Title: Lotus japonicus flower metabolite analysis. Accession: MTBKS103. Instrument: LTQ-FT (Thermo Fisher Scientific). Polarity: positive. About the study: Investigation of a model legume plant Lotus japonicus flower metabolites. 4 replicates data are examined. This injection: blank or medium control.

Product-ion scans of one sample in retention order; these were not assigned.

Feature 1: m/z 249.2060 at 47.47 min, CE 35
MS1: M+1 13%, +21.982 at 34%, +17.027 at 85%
101.038 -- 8
114.973 -- 35
117.003 -- 14
173.016 -- 100
174.014 -- 11
175.088 -- 9
230.942 -- 5

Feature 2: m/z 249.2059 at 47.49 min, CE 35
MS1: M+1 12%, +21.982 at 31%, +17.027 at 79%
100.995 -- 6
115.057 -- 33
115.987 -- 2
116.935 -- 14
173.028 -- 100
173.998 -- 13
175.001 -- 8
231.017 -- 6

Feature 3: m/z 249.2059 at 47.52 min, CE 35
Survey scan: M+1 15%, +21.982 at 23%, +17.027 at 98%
101.001 -- 5
114.968 -- 33
115.949 -- 3
117.001 -- 14
173.010 -- 100
174.104 -- 10
175.156 -- 4
230.907 -- 5

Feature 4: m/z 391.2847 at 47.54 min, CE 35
148.986 -- 100
150.139 -- 6
166.945 -- 26
168.058 -- 2
260.221 -- 9
260.878 -- 8
278.915 -- 30
279.995 -- 2
326.866 -- 4
345.110 -- 7
346.127 -- 2
371.998 -- 5
373.189 -- 10
374.400 -- 2

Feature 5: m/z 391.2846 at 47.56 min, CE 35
148.998 -- 100
150.118 -- 5
166.925 -- 25
278.941 -- 31
279.983 -- 2
327.039 -- 2
344.948 -- 6
350.861 -- 3
372.439 -- 5
373.188 -- 8
375.014 -- 2

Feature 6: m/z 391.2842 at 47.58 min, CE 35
148.975 -- 100
150.091 -- 7
167.015 -- 24
168.119 -- 3
260.023 -- 4
260.749 -- 11
278.922 -- 30
279.856 -- 3
326.943 -- 7
345.136 -- 6
349.089 -- 3
371.727 -- 4
372.952 -- 8
374.056 -- 2

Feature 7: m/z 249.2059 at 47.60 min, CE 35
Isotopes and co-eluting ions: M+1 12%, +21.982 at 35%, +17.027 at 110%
100.977 -- 6
114.927 -- 34
115.977 -- 2
116.985 -- 14
172.981 -- 100
173.992 -- 13
175.019 -- 9
231.045 -- 6

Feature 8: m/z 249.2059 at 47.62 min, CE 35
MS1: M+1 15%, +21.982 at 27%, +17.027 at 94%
114.999 -- 35
116.048 -- 3
117.044 -- 13
172.997 -- 100
174.035 -- 11
175.114 -- 7
231.007 -- 5

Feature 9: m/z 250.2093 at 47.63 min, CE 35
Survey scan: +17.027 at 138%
101.071 -- 6
114.970 -- 30
116.090 -- 4
117.093 -- 11
173.014 -- 100
174.033 -- 12
175.070 -- 6
230.970 -- 5

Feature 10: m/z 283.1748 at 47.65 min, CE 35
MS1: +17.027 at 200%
89.003 -- 4
133.032 -- 10
177.056 -- 6
239.061 -- 100
267.059 -- 4

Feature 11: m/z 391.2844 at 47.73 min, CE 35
149.013 -- 100
150.088 -- 6
166.976 -- 27
278.336 -- 3
278.986 -- 32
280.023 -- 4
309.333 -- 2
327.075 -- 4
345.044 -- 6
348.887 -- 4
372.190 -- 5
373.185 -- 6

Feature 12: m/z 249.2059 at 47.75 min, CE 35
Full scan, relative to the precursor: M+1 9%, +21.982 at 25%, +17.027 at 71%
101.051 -- 6
114.962 -- 34
116.040 -- 4
117.087 -- 12
132.964 -- 2
172.989 -- 100
174.033 -- 16
175.010 -- 8
230.861 -- 6

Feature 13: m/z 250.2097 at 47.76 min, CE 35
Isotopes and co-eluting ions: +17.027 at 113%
101.136 -- 5
115.028 -- 32
116.072 -- 3
117.105 -- 12
173.042 -- 100
174.170 -- 12
175.047 -- 8
230.914 -- 5

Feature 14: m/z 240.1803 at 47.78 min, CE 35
88.994 -- 13
133.127 -- 34
151.055 -- 2
177.106 -- 7
195.082 -- 100
196.165 -- 7

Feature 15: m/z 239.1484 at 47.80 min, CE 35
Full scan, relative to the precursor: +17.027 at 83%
89.098 -- 22
133.023 -- 58
134.101 -- 4
151.148 -- 4
176.959 -- 12
193.013 -- 4
195.087 -- 100
221.077 -- 3

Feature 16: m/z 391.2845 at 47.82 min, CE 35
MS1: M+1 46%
149.115 -- 100
150.164 -- 7
167.034 -- 27
278.855 -- 30
279.948 -- 4
327.191 -- 7
345.070 -- 9
348.878 -- 3
349.841 -- 2
351.087 -- 3
372.000 -- 3
373.090 -- 12

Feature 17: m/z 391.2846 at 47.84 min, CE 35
149.051 -- 100
150.183 -- 7
166.965 -- 28
259.739 -- 3
278.962 -- 37
279.927 -- 4
345.117 -- 11
347.300 -- 2
348.818 -- 3
350.903 -- 4
372.136 -- 3
373.135 -- 11

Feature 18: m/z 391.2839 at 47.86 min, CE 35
149.042 -- 100
150.086 -- 6
166.965 -- 26
278.944 -- 35
279.916 -- 4
327.180 -- 4
345.085 -- 10
350.968 -- 3
372.166 -- 3
373.261 -- 8
374.301 -- 2

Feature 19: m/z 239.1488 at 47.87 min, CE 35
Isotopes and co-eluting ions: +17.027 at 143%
89.043 -- 25
133.071 -- 55
134.158 -- 4
151.134 -- 5
177.033 -- 11
193.025 -- 4
195.049 -- 100
221.049 -- 4

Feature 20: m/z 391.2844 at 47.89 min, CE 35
149.063 -- 100
150.075 -- 7
166.982 -- 24
167.958 -- 3
278.841 -- 29
279.925 -- 3
327.074 -- 5
344.975 -- 10
349.067 -- 4
350.123 -- 4
351.051 -- 3
373.136 -- 9

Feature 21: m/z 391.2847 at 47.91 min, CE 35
149.036 -- 100
150.106 -- 4
167.015 -- 21
278.932 -- 34
279.949 -- 4
326.979 -- 3
344.197 -- 3
345.145 -- 5
350.886 -- 3
368.425 -- 2
372.203 -- 6
373.109 -- 9
373.920 -- 2

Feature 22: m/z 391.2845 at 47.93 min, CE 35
148.945 -- 100
149.991 -- 6
167.025 -- 26
278.911 -- 27
280.116 -- 3
326.951 -- 4
343.869 -- 2
344.949 -- 7
372.291 -- 4
373.232 -- 10

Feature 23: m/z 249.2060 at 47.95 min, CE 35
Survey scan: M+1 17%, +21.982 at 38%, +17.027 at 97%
100.935 -- 6
114.913 -- 33
116.106 -- 4
117.048 -- 12
173.023 -- 100
173.999 -- 13
174.978 -- 8
231.111 -- 6

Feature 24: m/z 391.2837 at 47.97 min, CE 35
149.007 -- 100
150.077 -- 5
166.885 -- 23
260.184 -- 10
260.945 -- 7
278.908 -- 31
280.078 -- 4
327.135 -- 4
345.080 -- 6
351.030 -- 2
372.046 -- 4
373.124 -- 11
374.323 -- 3

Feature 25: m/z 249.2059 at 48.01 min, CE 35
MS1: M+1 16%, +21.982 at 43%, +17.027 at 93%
101.064 -- 6
114.933 -- 34
117.036 -- 12
173.015 -- 100
174.037 -- 10
175.013 -- 7
230.988 -- 6

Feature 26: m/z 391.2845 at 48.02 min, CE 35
148.992 -- 100
150.031 -- 6
166.950 -- 21
168.060 -- 2
279.006 -- 24
280.070 -- 3
327.078 -- 3
345.117 -- 9
349.400 -- 2
372.016 -- 3
373.191 -- 7
374.217 -- 2

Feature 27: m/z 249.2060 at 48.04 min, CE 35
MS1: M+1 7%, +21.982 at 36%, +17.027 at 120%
101.011 -- 6
114.958 -- 32
115.994 -- 3
117.031 -- 11
133.095 -- 2
173.047 -- 100
174.008 -- 12
175.000 -- 8
230.993 -- 6

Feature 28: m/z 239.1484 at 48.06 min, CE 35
89.050 -- 17
133.069 -- 38
134.081 -- 3
151.130 -- 4
177.073 -- 7
193.024 -- 4
195.086 -- 100
221.079 -- 3

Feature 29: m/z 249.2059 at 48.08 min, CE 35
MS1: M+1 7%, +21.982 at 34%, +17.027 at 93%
101.035 -- 6
114.967 -- 33
116.071 -- 3
117.000 -- 12
173.035 -- 100
174.005 -- 13
175.011 -- 6
230.922 -- 5

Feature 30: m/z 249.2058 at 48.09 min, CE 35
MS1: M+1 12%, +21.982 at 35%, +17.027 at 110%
101.106 -- 5
114.945 -- 34
116.112 -- 4
117.059 -- 11
132.974 -- 2
172.979 -- 100
174.038 -- 13
175.081 -- 6
231.073 -- 5
